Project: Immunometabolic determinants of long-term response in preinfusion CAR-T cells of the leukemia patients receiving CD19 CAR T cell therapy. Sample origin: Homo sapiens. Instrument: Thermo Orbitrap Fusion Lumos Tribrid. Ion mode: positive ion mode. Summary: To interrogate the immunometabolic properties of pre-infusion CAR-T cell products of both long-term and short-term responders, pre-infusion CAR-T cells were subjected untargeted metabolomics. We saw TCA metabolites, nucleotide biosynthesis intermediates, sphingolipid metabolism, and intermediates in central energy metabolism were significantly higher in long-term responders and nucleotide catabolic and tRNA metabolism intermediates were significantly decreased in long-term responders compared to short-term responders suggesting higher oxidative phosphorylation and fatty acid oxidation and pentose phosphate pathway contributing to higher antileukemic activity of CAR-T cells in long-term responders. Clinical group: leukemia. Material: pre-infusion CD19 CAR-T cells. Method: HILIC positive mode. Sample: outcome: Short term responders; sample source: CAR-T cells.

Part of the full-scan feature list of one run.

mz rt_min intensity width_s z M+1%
291.9071 11.55 2.0e5 98 - -
193.9301 11.55 1.8e5 44 - -
199.1693 11.55 1.2e5 112 - -
247.0076 11.55 1.1e5 75 - -
218.9342 11.56 2.2e5 43 - -
158.9725 11.56 1.0e5 62 - -
90.0913 11.57 6.5e5 16 - -
111.0552 11.58 4.8e5 9 - -
196.9510 11.58 1.6e5 29 - -
482.4052 11.59 1.1e5 6 - -
199.9990 11.60 1.7e5 70 - -
438.3792 11.60 1.3e5 7 - -
116.1069 11.60 1.1e5 84 - -
134.0713 11.60 9.6e4 57 - -
74.0964 11.61 6.9e5 10 - -
178.0724 11.61 8.9e4 67 - -
274.2741 11.62 4.0e5 9 1 18
256.3000 11.64 1.2e5 8 - -
371.3157 11.65 9.8e4 18 - -
187.2250 11.66 7.6e5 18 - -
200.2373 11.66 9.3e4 10 - -
214.2530 11.66 9.3e4 11 - -
137.0708 11.67 1.5e5 16 - -
391.2843 11.67 1.3e5 7 - -
149.0234 11.67 1.0e5 5 - -
96.0443 11.69 5.3e5 6 - -
203.2198 11.70 4.1e5 16 - -
150.0914 11.70 1.6e5 51 - -
192.1020 11.70 1.1e5 23 - -
142.1590 11.71 1.3e5 13 - -
87.0916 11.73 5.5e5 4 - -
74.0964 11.77 6.8e5 5 - -
111.0552 11.77 3.5e5 19 - -
74.0964 11.83 7.0e5 2 - -
83.0603 11.83 5.1e5 9 - -
142.9481 11.84 6.3e5 38 - -
665.4606 11.84 9.1e4 12 - -
178.2846 11.85 1.5e5 2 - -
74.0964 11.86 6.4e5 4 - -
663.4536 11.87 8.9e5 11 1 43
